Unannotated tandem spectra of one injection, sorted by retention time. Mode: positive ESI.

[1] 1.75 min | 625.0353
393.9712 : 3; 475.9951 : 3; 477.9889 : 5; 540.0061 : 12; 558.0159 : 4; 622.0287 : 100; 623.0324 : 18

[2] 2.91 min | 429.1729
84.0801 : 10; 86.0972 : 9; 119.0496 : 5; 120.0831 : 5; 129.1019 : 19; 130.1055 : 6; 136.0768 : 10; 179.1200 : 5; 271.1164 : 6; 429.1686 : 100

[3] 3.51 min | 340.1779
89.0581 : 42; 110.0716 : 29; 122.0970 : 28; 133.0837 : 51; 164.0723 : 30; 177.1140 : 39; 251.0852 : 24; 323.1133 : 24; 337.6646 : 33; 340.1818 : 100

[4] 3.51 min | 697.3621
84.0807 : 1; 86.0971 : 3; 102.0557 : 1; 120.0784 : 1; 129.1011 : 2; 136.0751 : 2; 169.0990 : 1; 183.1131 : 1; 186.1210 : 1; 187.0709 : 1; 187.1424 : 1; 213.1580 : 1; 215.1370 : 2; 229.1172 : 1; 229.1503 : 1; 230.1103 : 1; 239.1592 : 1; 460.2487 : 1; 651.3264 : 1; 695.1369 : 1; 695.3676 : 1; 697.3624 : 100

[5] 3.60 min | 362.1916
89.0607 : 15; 120.0781 : 21; 127.0911 : 11; 129.1021 : 14; 133.0856 : 20; 177.1113 : 15; 220.1330 : 11; 303.1424 : 14; 360.1721 : 11; 362.1901 : 100

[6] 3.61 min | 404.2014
69.0345 : 7; 70.0653 : 8; 89.0613 : 8; 99.0456 : 15; 110.0708 : 6; 111.0446 : 6; 120.0802 : 10; 177.1160 : 6; 189.0463 : 7; 243.1312 : 6; 261.1319 : 11; 303.1421 : 10; 305.1571 : 16; 306.1595 : 5; 331.1734 : 16; 347.1700 : 10; 349.1834 : 10; 350.1848 : 5; 375.2052 : 8; 391.1937 : 18; 393.2105 : 15; 404.2014 : 100

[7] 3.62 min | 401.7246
69.0346 : 43; 84.0827 : 24; 89.0607 : 96; 99.0428 : 100; 129.1018 : 33; 133.0843 : 84; 173.0928 : 26; 177.1113 : 38; 217.1025 : 37; 233.0918 : 30; 238.0972 : 27; 259.1194 : 30; 261.1290 : 41; 303.1420 : 34; 305.1562 : 43; 332.1824 : 23; 347.1646 : 81; 349.1812 : 41; 375.2018 : 32; 379.1794 : 27; 391.1927 : 64; 393.2141 : 43

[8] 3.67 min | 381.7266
89.0604 : 100; 125.0598 : 26; 131.0706 : 31; 133.0846 : 87; 136.0732 : 44; 177.1097 : 64; 239.1164 : 28

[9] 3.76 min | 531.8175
86.0980 : 4; 89.0588 : 6; 110.0704 : 3; 129.1022 : 6; 133.0856 : 9; 155.0709 : 3; 177.1119 : 3; 185.1264 : 2; 215.1360 : 2; 261.1297 : 4; 349.1792 : 4; 360.1291 : 6; 367.1659 : 100; 368.1702 : 34; 369.1756 : 6; 393.2083 : 4; 401.1541 : 18; 402.1586 : 4; 437.2368 : 3; 488.1913 : 2; 530.1968 : 15

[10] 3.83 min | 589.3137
87.0449 : 1; 89.0599 : 5; 111.0430 : 2; 129.1019 : 2; 133.0853 : 7; 173.0777 : 2; 177.1122 : 2; 217.1049 : 4; 261.1297 : 2; 287.1473 : 1; 305.1577 : 3; 349.1830 : 4; 393.2101 : 6; 394.2131 : 1; 419.2289 : 1; 437.2356 : 4; 481.2604 : 3; 525.2902 : 1; 586.3021 : 11; 586.8073 : 5; 587.3024 : 3; 589.3120 : 100

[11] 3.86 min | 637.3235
271.1434 : 2; 343.1655 : 34; 344.1732 : 100; 345.1762 : 22; 346.1796 : 3; 468.2494 : 3; 469.2576 : 19; 470.2607 : 7; 512.2379 : 13; 513.2424 : 5; 633.8405 : 6; 634.3401 : 4; 637.3228 : 43

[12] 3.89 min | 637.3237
89.0598 : 3; 129.1008 : 2; 133.0854 : 3; 343.1661 : 33; 344.1727 : 100; 345.1760 : 22; 468.2518 : 3; 469.2576 : 18; 470.2604 : 7; 512.2413 : 13; 513.2413 : 4; 633.8406 : 33; 634.3411 : 21; 634.8400 : 7; 635.3395 : 2; 637.3218 : 40

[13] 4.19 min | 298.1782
83.0860 : 60; 124.0753 : 34; 126.0910 : 100; 152.0702 : 12; 166.0863 : 95; 178.0852 : 33; 180.1012 : 22; 198.1121 : 12; 211.1189 : 24; 212.1309 : 44; 213.1391 : 40; 214.1428 : 13; 225.1358 : 47; 226.1421 : 29; 227.1566 : 23; 269.1298 : 14; 270.1330 : 14; 271.1438 : 30; 272.1500 : 21; 273.1562 : 15; 285.1610 : 87; 286.1600 : 20

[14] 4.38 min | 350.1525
83.0862 : 5; 126.0923 : 8; 148.0742 : 12; 152.0525 : 45; 153.0556 : 4; 166.0853 : 100; 167.0878 : 11; 180.0472 : 96; 181.0523 : 5; 182.0444 : 6; 198.0564 : 19

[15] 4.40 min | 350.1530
106.0659 : 9; 126.0893 : 9; 148.0757 : 10; 152.0518 : 37; 153.0566 : 8; 154.0488 : 5; 166.0860 : 97; 167.0884 : 7; 180.0480 : 100; 181.0526 : 10; 182.0441 : 8; 198.0578 : 30; 257.1267 : 6; 285.1186 : 5

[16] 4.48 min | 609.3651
126.0922 : 3; 129.1018 : 5; 166.0836 : 4; 180.1015 : 7; 194.0800 : 7; 259.1426 : 3; 291.1710 : 3; 301.1558 : 4; 303.1701 : 4; 304.1664 : 3; 317.1585 : 3; 319.1648 : 67; 320.1688 : 10; 345.1804 : 7; 358.1881 : 4; 359.1964 : 61; 360.2023 : 16; 484.2795 : 100; 485.2838 : 28; 486.2502 : 6; 486.2859 : 6; 609.3624 : 77

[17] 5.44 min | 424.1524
144.0558 : 12; 156.0806 : 5; 157.0845 : 5; 173.1310 : 4; 181.0721 : 4; 183.0899 : 5; 193.0760 : 4; 198.1042 : 5; 209.0721 : 5; 214.0708 : 7; 424.1522 : 100

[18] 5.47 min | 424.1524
144.0540 : 11; 156.0836 : 5; 183.0894 : 9; 199.1055 : 5; 214.0741 : 5; 424.1527 : 100

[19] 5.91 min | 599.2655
142.9385 : 16; 144.9343 : 3; 191.1091 : 2; 233.1914 : 3; 293.2212 : 2; 311.1263 : 100; 312.1273 : 17; 313.1249 : 10; 329.1365 : 4; 599.2646 : 6

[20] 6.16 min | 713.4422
133.0854 : 1; 713.4448 : 100

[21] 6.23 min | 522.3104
89.0599 : 4; 124.0798 : 3; 133.0856 : 10; 144.0770 : 4; 147.0786 : 3; 166.0897 : 2; 177.1143 : 3; 184.0728 : 34; 185.0760 : 4; 199.0936 : 2; 305.1606 : 2; 316.1875 : 3; 349.1802 : 3; 393.2065 : 3; 437.2354 : 4; 451.2323 : 2; 481.2632 : 6; 482.2711 : 2; 495.2558 : 3; 519.2974 : 3; 519.7993 : 2; 522.3080 : 100

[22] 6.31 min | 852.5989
254.2116 : 2; 272.2223 : 2; 310.1700 : 7; 316.1859 : 100; 328.1796 : 15; 329.1822 : 2; 346.1898 : 5; 399.2175 : 5; 537.3945 : 5; 581.3843 : 62; 582.3870 : 23; 583.3904 : 4; 599.3945 : 3; 757.4732 : 6; 758.4713 : 3

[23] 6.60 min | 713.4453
713.4451 : 100

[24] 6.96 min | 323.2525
95.0829 : 5; 113.0160 : 33; 127.0320 : 8; 264.2696 : 5; 323.2520 : 100

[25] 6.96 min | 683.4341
683.3334 : 2; 683.4335 : 100

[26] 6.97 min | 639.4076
133.0867 : 2; 639.4077 : 100

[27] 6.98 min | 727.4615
726.8875 : 1; 727.2252 : 1; 727.4595 : 100

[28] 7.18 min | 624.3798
393.9724 : 2; 475.9938 : 2; 477.9894 : 5; 540.0074 : 11; 558.0171 : 4; 622.0294 : 100

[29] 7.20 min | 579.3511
271.1518 : 2; 579.3499 : 100

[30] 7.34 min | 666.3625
607.3857 : 9; 629.4027 : 4; 663.4203 : 5; 666.3658 : 100

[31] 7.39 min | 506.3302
208.0416 : 11; 488.3211 : 100; 489.3217 : 37; 490.3180 : 5

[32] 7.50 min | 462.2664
149.0946 : 3; 181.0339 : 3; 183.0458 : 3; 208.0431 : 33; 209.0479 : 7; 416.2662 : 6; 444.2553 : 74; 445.2653 : 23; 446.2608 : 7; 462.2680 : 100

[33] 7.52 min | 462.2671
181.0324 : 2; 208.0422 : 54; 209.0461 : 11; 416.2607 : 4; 417.2632 : 3; 444.2572 : 82; 445.2618 : 26; 446.2586 : 10; 447.2570 : 3; 462.2677 : 100

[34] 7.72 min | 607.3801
265.0448 : 4; 607.3823 : 100

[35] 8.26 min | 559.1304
128.9525 : 5; 223.0629 : 9; 225.0573 : 6; 227.0383 : 5; 269.0000 : 4; 281.0494 : 4; 282.0542 : 5; 300.0627 : 7; 301.2141 : 18; 355.0730 : 4; 357.0721 : 6; 559.1288 : 100

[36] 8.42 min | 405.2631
293.1364 : 6; 339.2230 : 9; 360.3277 : 12; 361.3222 : 7; 405.2605 : 100

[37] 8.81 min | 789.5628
89.0591 : 2; 184.0714 : 2; 199.1274 : 2; 397.2691 : 3; 415.2802 : 4; 787.5443 : 3; 789.5648 : 100

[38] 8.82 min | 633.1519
73.0466 : 2; 223.0629 : 5; 224.0647 : 3; 225.0520 : 3; 226.0437 : 3; 281.0582 : 2; 285.0143 : 2; 287.0066 : 4; 299.0603 : 5; 301.0571 : 5; 343.0189 : 2; 355.0703 : 9; 356.0716 : 7; 357.0673 : 17; 358.0673 : 4; 359.0598 : 2; 360.0262 : 2; 361.0238 : 5; 372.1028 : 2; 373.0994 : 3; 431.0868 : 2; 633.1497 : 100

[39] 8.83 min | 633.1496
73.0465 : 5; 223.0634 : 8; 224.0656 : 6; 225.0441 : 5; 225.0624 : 5; 226.0461 : 3; 266.9995 : 4; 268.9895 : 4; 283.0500 : 3; 285.0101 : 5; 286.0115 : 3; 287.0087 : 4; 299.0625 : 5; 300.0590 : 4; 301.0647 : 6; 355.0687 : 5; 356.0686 : 9; 357.0707 : 20; 358.0671 : 5; 372.1006 : 4; 373.1017 : 5; 633.1485 : 100

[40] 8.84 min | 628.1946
73.0472 : 8; 167.0582 : 7; 223.0638 : 58; 224.0652 : 14; 225.0442 : 22; 266.9998 : 16; 281.0504 : 19; 285.0108 : 33; 286.0067 : 7; 287.0068 : 10; 299.0603 : 39; 300.0607 : 10; 301.0635 : 8; 341.0191 : 11; 355.0700 : 100; 356.0724 : 30; 357.0677 : 24; 359.0281 : 23; 371.1001 : 24; 372.1037 : 9; 429.0862 : 10; 625.3938 : 17

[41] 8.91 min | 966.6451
254.2141 : 3; 255.2140 : 2; 298.2394 : 2; 966.6500 : 100

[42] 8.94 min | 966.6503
254.2125 : 3; 966.6491 : 100

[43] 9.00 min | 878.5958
254.2121 : 2; 878.5971 : 100

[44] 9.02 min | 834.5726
254.2122 : 1; 255.2094 : 1; 361.2351 : 1; 834.5703 : 100

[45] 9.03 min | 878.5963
254.2119 : 2; 878.5995 : 100

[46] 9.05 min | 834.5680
166.0929 : 1; 254.2131 : 2; 255.2166 : 2; 298.2362 : 1; 661.4362 : 1; 834.5706 : 100

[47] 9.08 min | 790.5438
80.9493 : 1; 242.8412 : 1; 254.2064 : 1; 255.2128 : 1; 790.5440 : 100

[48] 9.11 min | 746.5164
494.3149 : 1; 746.5179 : 100

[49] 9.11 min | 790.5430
790.5433 : 100

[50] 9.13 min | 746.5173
746.5175 : 100

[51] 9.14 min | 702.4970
184.8879 : 2; 702.4923 : 100

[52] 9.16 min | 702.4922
184.8880 : 1; 254.2160 : 1; 346.7872 : 1; 702.4913 : 100

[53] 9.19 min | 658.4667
184.8916 : 3; 357.2831 : 3; 405.2621 : 2; 621.4573 : 1; 658.4637 : 100

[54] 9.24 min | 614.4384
150.0632 : 4; 198.8608 : 4; 276.1913 : 3; 614.4383 : 100

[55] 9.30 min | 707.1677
73.0452 : 2; 167.0576 : 2; 184.8881 : 2; 223.0683 : 4; 267.0014 : 2; 299.0610 : 5; 300.0614 : 2; 301.0600 : 2; 339.1382 : 2; 342.0225 : 2; 355.0721 : 5; 356.0663 : 3; 357.0676 : 5; 358.0659 : 4; 359.0453 : 2; 360.0328 : 2; 371.1030 : 2; 707.1665 : 100

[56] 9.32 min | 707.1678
184.8887 : 6; 226.9531 : 3; 287.0094 : 3; 299.0632 : 3; 356.0688 : 3; 357.0694 : 5; 358.0663 : 4; 359.0276 : 3; 361.0209 : 4; 707.1675 : 100

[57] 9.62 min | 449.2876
80.9487 : 7; 184.8875 : 21; 187.0358 : 8; 337.1694 : 5; 447.2650 : 10; 449.2870 : 100

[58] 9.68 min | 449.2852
184.8877 : 17; 242.8447 : 6; 337.1571 : 5; 447.2655 : 4; 449.2882 : 100

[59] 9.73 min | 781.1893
149.0438 : 3; 281.0528 : 3; 284.8124 : 4; 299.0686 : 5; 300.0589 : 4; 301.0615 : 4; 341.0219 : 3; 355.0732 : 4; 356.0671 : 7; 357.0723 : 4; 359.0259 : 3; 373.0954 : 3; 625.4183 : 3; 781.1881 : 100

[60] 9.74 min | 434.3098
80.9484 : 4; 434.3094 : 100

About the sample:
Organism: Homo sapiens
MS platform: maXis
Preparation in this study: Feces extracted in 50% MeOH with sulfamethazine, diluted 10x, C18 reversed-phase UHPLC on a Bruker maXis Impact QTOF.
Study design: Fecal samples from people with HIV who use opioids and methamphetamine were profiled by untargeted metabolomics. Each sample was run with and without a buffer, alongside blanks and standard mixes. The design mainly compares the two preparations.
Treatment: with buffer
Extract: 50% methanol
Method: C18 RP-UHPLC, Bruker maXis Impact
Material: feces
Clinical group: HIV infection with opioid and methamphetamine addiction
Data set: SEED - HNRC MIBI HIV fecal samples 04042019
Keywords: CMI, SEED, HIV, fecal, Human
